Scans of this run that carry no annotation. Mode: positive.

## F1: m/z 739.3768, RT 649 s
```
253.1431;30.2
411.3377;25.5
431.3793;16.4
442.2372;13.8
457.3132;19.7
459.3333;16.7
471.5572;13.8
483.3026;19.0
511.4618;27.4
531.3204;45.1
545.4174;77.9
551.4247;17.2
641.5182;94.4
651.3490;20.4
654.4233;19.8
657.2787;16.1
677.2496;15.5
678.6689;60.9
679.4785;56.6
680.7426;26.0
684.4684;16.6
695.4508;33.3
696.4244;27.5
711.5322;14.3
712.5830;15.0
720.4141;34.7
721.5422;100.0
722.5182;46.6
```

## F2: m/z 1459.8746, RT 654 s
```
294.7769;9.5
360.6735;11.0
426.6780;5.9
443.3201;39.7
531.3247;7.2
573.3863;7.3
676.2371;13.7
685.0420;5.0
897.9028;5.4
992.2158;6.2
1039.8057;10.0
1090.0825;5.5
1149.6617;6.7
1155.7645;7.0
1158.9222;6.3
1174.5179;23.6
1175.3954;7.4
1176.2875;12.0
1187.4161;13.9
1245.3021;53.1
1332.1598;7.7
1333.1617;5.6
1379.2483;13.1
1408.9427;6.8
1411.6165;13.5
1440.2885;15.2
1443.7633;63.9
1459.8566;100.0
```

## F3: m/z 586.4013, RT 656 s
```
135.0584;1.0
299.0057;1.6
341.2652;1.1
362.2658;1.9
429.2794;1.4
431.2783;1.4
439.0880;1.0
487.3024;21.0
512.3851;1.7
524.3054;1.1
525.3426;19.5
526.2661;100.0
527.3270;6.7
528.3660;2.8
529.2698;1.4
530.2354;2.5
542.4249;1.7
544.4610;4.3
545.2383;11.6
548.2735;4.0
550.1182;2.5
551.3393;2.5
552.3674;1.1
567.5663;3.9
568.3820;3.9
569.4525;32.5
576.9495;1.0
577.8318;2.4
```

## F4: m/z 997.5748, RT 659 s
```
113.1189;2.4
114.0751;2.6
203.9749;2.3
275.3398;2.7
336.9926;2.4
356.8676;2.2
509.2783;61.2
510.2820;100.0
511.2848;54.4
702.7133;2.6
714.1962;2.8
723.9518;2.5
793.0560;2.7
```

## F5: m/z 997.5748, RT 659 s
```
389.0913;1.9
440.1474;1.1
468.2446;1.4
509.3258;56.6
510.3922;100.0
511.2997;55.2
532.3367;3.4
547.3687;1.9
549.3280;1.8
563.2715;1.3
566.5026;4.0
580.3271;1.4
602.2814;1.6
652.2388;1.5
672.2303;2.1
771.2209;1.1
800.5553;1.1
811.5386;5.4
880.0370;4.6
885.4969;1.4
912.9253;4.0
940.5443;6.4
941.6552;15.7
942.6134;7.0
951.4490;1.7
961.6588;1.5
979.2195;16.5
980.2147;3.2
```

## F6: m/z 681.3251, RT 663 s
```
173.0179;19.1
195.0793;100.0
195.7739;4.6
250.0896;8.9
258.7254;3.7
296.1002;6.3
402.7718;14.1
523.4526;5.3
564.2157;12.8
565.3262;6.8
571.9210;10.3
593.2902;19.4
596.4284;9.8
598.0327;7.7
614.8671;8.3
619.3503;11.1
621.4666;21.3
622.6445;10.8
624.5557;7.2
627.3607;14.7
636.3663;17.0
639.3171;30.0
653.2483;12.3
658.8182;5.2
664.5670;14.7
672.3218;5.0
```

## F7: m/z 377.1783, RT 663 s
```
263.0459;7.4
264.0499;22.9
265.0521;30.0
319.1082;2.9
320.1122;34.0
321.1150;100.0
377.1776;78.5
```

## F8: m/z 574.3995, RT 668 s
```
115.0755;100.0
136.1704;5.5
180.8217;6.1
229.1411;7.3
233.9614;7.0
319.0992;12.0
331.3365;6.3
375.1737;94.1
415.2324;6.9
419.9350;6.5
431.2341;56.4
468.2265;6.7
487.2965;11.2
505.5793;6.8
517.2161;8.4
558.1806;10.4
```

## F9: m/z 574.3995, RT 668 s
```
229.1224;2.5
343.3030;7.0
352.1775;2.3
389.2701;1.7
399.2666;3.8
414.4944;1.7
427.3767;3.1
431.2898;18.5
441.2910;2.4
443.2591;3.9
455.3246;4.4
457.3914;36.1
473.4235;3.2
487.2840;100.0
488.2522;11.9
489.0124;1.8
516.4393;3.6
517.3277;3.8
518.2457;13.7
530.6070;3.2
532.4499;1.6
538.3404;2.1
539.2498;3.6
543.2251;2.3
547.0584;1.7
556.8646;57.3
557.4761;75.9
558.3634;1.6
```

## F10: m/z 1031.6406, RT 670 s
```
485.3034;2.5
503.1881;2.8
510.2824;2.0
523.3901;1.4
529.3259;7.2
531.2986;4.3
543.2698;3.9
544.1879;7.1
545.2751;7.9
547.7175;1.4
691.3467;1.7
704.5342;2.0
856.8898;1.3
862.3687;1.4
919.5729;9.6
920.4792;4.1
945.6091;1.9
951.4575;1.9
971.5011;2.3
973.7213;4.8
974.6287;43.4
975.5067;100.0
976.4630;36.0
988.7391;1.8
1002.5803;2.9
1013.6279;15.7
1014.6447;6.3
1027.4479;2.1
```

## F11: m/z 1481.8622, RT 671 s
```
480.1524;3.8
526.5155;5.4
578.5513;2.7
626.2836;12.6
644.5376;3.6
656.4078;9.6
672.5405;2.8
683.2051;3.4
815.2302;8.5
939.6381;8.3
940.2881;8.3
995.6312;100.0
996.4956;25.2
997.3561;7.5
1010.1343;3.8
1036.4840;8.5
1075.3588;6.9
1079.5796;12.3
1157.6156;5.2
1158.8130;7.8
1187.0912;2.8
1286.5797;3.8
1319.5925;3.7
1425.9392;70.5
1428.7385;3.8
1441.0857;6.1
1452.7439;6.2
1463.7875;7.8
```

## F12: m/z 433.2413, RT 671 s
```
98.9842;100.0
208.9527;23.0
210.9497;31.6
212.9461;2.4
244.9979;1.5
248.2529;1.0
318.9209;1.7
319.1083;1.1
320.1118;7.9
320.9192;6.7
321.1151;9.7
322.9163;3.9
375.1482;1.4
376.1746;12.0
377.0867;2.7
377.1775;46.5
```

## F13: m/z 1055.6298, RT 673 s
```
95.0583;23.7
149.1570;27.0
190.0323;27.6
272.1512;22.1
329.2572;22.1
375.1516;51.7
384.1328;27.5
390.0464;25.2
485.6638;34.0
531.2622;39.5
547.2332;100.0
723.2579;22.5
763.1255;25.6
811.1605;31.9
848.7275;26.1
902.5612;26.5
```

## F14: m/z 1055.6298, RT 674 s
```
531.3123;100.0
544.6061;4.3
547.2718;59.5
566.2388;1.7
569.2912;1.8
571.2354;1.4
623.4199;6.6
639.9380;1.2
650.7507;1.2
757.3081;1.3
775.5052;3.2
781.1022;3.7
849.5969;3.9
912.6022;1.4
979.0389;3.6
995.6508;43.2
996.7148;7.4
999.2870;20.3
1011.3765;4.5
1013.9465;4.1
1017.4440;1.5
1018.6368;3.0
1019.4504;2.0
1024.1370;1.8
1037.1183;5.6
1038.6876;7.0
```

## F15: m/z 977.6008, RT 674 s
```
135.0765;3.6
166.9866;3.6
182.0063;3.5
246.9517;3.6
260.9367;3.4
261.0227;3.9
313.1716;3.7
319.0971;5.9
320.1094;9.9
321.1178;5.2
334.1342;3.4
374.1494;4.0
375.1727;51.2
376.1749;100.0
377.1773;96.6
378.1797;44.3
379.1841;10.8
431.2386;8.0
432.2357;35.7
433.2408;43.2
434.2423;27.3
435.2447;5.8
481.2294;4.5
488.1765;4.0
489.2938;5.0
833.7593;3.4
935.3693;4.6
```

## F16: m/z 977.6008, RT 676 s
```
263.0034;3.5
264.0335;3.2
319.0997;3.7
320.2501;8.7
321.1227;8.1
322.1705;4.8
375.1524;12.3
376.1799;49.8
377.2463;19.9
378.1170;23.1
431.3490;19.9
432.2733;42.3
433.3406;32.2
434.2488;20.3
435.0414;4.5
487.3021;29.3
488.2873;69.3
489.3557;100.0
490.3506;34.6
491.3500;34.4
549.3730;3.9
892.6313;3.5
919.4885;3.0
921.7642;7.9
945.2661;3.0
959.5868;7.1
963.0035;4.5
968.1517;4.1
```

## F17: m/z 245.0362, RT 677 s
```
182.2218;100.0
202.1989;34.0
221.0246;46.7
```

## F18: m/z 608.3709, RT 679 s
```
268.2870;3.2
269.0951;5.4
283.1729;2.6
327.2737;3.5
364.8514;3.3
394.9197;4.6
528.4688;24.4
535.3405;14.6
545.5489;2.3
548.3270;24.0
549.3223;61.9
550.3368;100.0
551.2702;30.2
552.3257;19.8
553.2733;8.8
566.2456;2.7
568.1850;4.3
572.4048;12.7
576.1899;5.8
585.2510;8.2
590.2900;13.0
591.2726;13.6
592.0021;3.1
593.5460;3.5
594.5151;4.3
595.3899;6.2
```

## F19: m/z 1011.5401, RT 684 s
```
525.2356;0.8
543.2543;3.9
544.2560;0.7
561.2662;1.0
843.3443;3.9
844.3514;0.9
899.4067;17.3
900.4120;4.8
955.4710;55.3
956.4738;16.6
996.4898;0.6
1011.5335;100.0
```

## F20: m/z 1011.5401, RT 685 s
```
955.5214;100.0
956.6277;32.7
1001.5769;2.2
```

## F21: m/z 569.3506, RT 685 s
```
121.0648;12.7
182.8877;3.6
337.0226;7.2
347.7593;2.0
347.7820;1.9
393.0862;14.1
405.3140;11.5
475.1761;7.8
510.2817;16.9
511.2849;100.0
513.2238;8.8
531.2333;13.5
554.1602;5.9
555.1614;2.6
```

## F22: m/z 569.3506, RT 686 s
```
213.0580;3.1
345.1596;2.6
371.1584;3.3
393.1876;13.2
397.3799;6.5
405.4107;3.9
415.2714;3.1
445.2303;4.7
449.1338;11.7
456.3720;3.7
457.3480;6.9
464.2390;3.4
481.3878;2.8
488.1439;6.7
496.1334;7.8
497.2463;4.3
509.3835;10.3
510.5747;24.7
511.3865;41.6
513.2612;100.0
514.2612;9.6
527.2644;5.6
551.3182;6.3
552.3153;8.6
554.2822;6.0
555.5179;6.2
560.3163;11.4
561.6652;8.7
```

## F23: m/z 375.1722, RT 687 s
```
263.0465;46.1
319.1091;100.0
375.1717;57.7
```

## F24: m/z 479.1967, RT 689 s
```
136.0597;1.0
172.9638;4.3
215.0261;4.4
215.8772;1.7
273.2191;5.9
307.9516;1.8
315.3653;2.1
345.2499;1.9
348.6930;2.2
369.1639;18.5
423.1408;10.3
437.1327;4.5
447.1345;6.1
449.2985;3.3
479.2017;100.0
```

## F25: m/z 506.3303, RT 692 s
```
116.1109;5.2
134.8262;5.8
154.1076;4.5
180.9348;5.3
214.9942;5.3
263.0365;8.3
275.1739;5.4
320.0987;4.9
331.2821;5.0
375.1549;12.8
376.1771;36.5
377.1773;54.3
431.2199;10.4
432.2363;18.7
433.2408;100.0
453.8448;4.7
489.3035;52.1
497.7142;5.0
501.0216;4.9
```

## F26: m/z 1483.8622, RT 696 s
```
329.0966;22.0
485.2780;9.2
532.8557;26.2
606.6752;14.1
721.2302;12.0
940.5740;11.3
995.7167;75.6
996.7148;100.0
997.7311;71.2
998.8577;11.1
1016.9753;15.6
1033.5298;11.1
1048.8755;8.4
1119.2786;10.3
1125.5458;10.9
1143.8638;7.9
1218.9442;18.1
1275.8333;9.4
1277.5728;17.0
1296.7413;8.4
1364.0164;13.9
1403.5095;10.9
1409.1775;27.3
1420.5936;15.5
1426.9203;63.0
1427.9180;53.7
1434.8196;14.3
1458.3541;10.5
```

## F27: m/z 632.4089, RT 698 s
```
147.0967;4.3
191.2047;5.2
238.8449;1.5
247.1985;2.8
266.2981;1.6
267.2324;2.8
280.2169;3.8
293.3186;1.3
294.2273;2.6
349.7231;4.0
445.7097;2.2
457.2474;1.1
528.8021;1.5
532.4501;5.8
560.2402;2.5
572.2438;100.0
573.2854;7.4
574.3064;4.9
576.4229;2.9
589.3960;2.6
590.8934;1.9
606.2398;1.2
614.3544;9.7
625.4704;3.0
```

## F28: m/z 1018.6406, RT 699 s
```
501.3419;1.2
509.1306;1.4
531.2881;100.0
532.3260;74.1
670.5756;1.1
807.1938;2.6
939.4497;2.0
961.6979;1.2
963.7216;2.1
984.7770;2.3
999.2180;2.1
```

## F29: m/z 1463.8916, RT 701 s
```
283.7567;17.6
351.7418;17.3
441.5116;60.2
635.4757;16.2
662.4529;19.1
740.7003;43.2
764.1425;30.8
881.8018;28.5
955.0848;38.3
977.6339;32.0
978.3188;57.7
1004.6232;60.4
1007.5165;39.3
1096.5977;42.4
1133.5624;28.9
1158.3219;29.0
1349.6371;96.2
1363.4294;39.5
1376.8444;100.0
1394.8314;52.1
1400.4135;58.1
1403.3237;88.3
1405.6991;30.0
1407.3307;22.3
1445.0216;67.2
1445.6753;63.5
1446.5853;25.6
1454.2515;75.0
```

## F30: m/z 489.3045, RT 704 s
```
111.0672;2.1
190.2138;2.2
279.1926;2.1
317.0751;2.0
319.1053;4.7
320.1123;19.2
321.1153;15.0
347.6762;2.4
348.4108;2.5
375.1619;18.8
376.1747;62.9
377.1776;100.0
415.3733;2.4
433.2419;9.3
472.3219;2.5
```

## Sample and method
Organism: Homo sapiens
MS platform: LTQ Orbitrap Velos
Treatment: mock infection
Time: 12 h
Material: cultured lung cells, lipid extract
Extract: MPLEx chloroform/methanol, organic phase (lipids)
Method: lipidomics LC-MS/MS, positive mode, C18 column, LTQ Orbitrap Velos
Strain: Calu-3
Title: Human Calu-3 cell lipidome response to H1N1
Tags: omics, lipidomics, H7N9
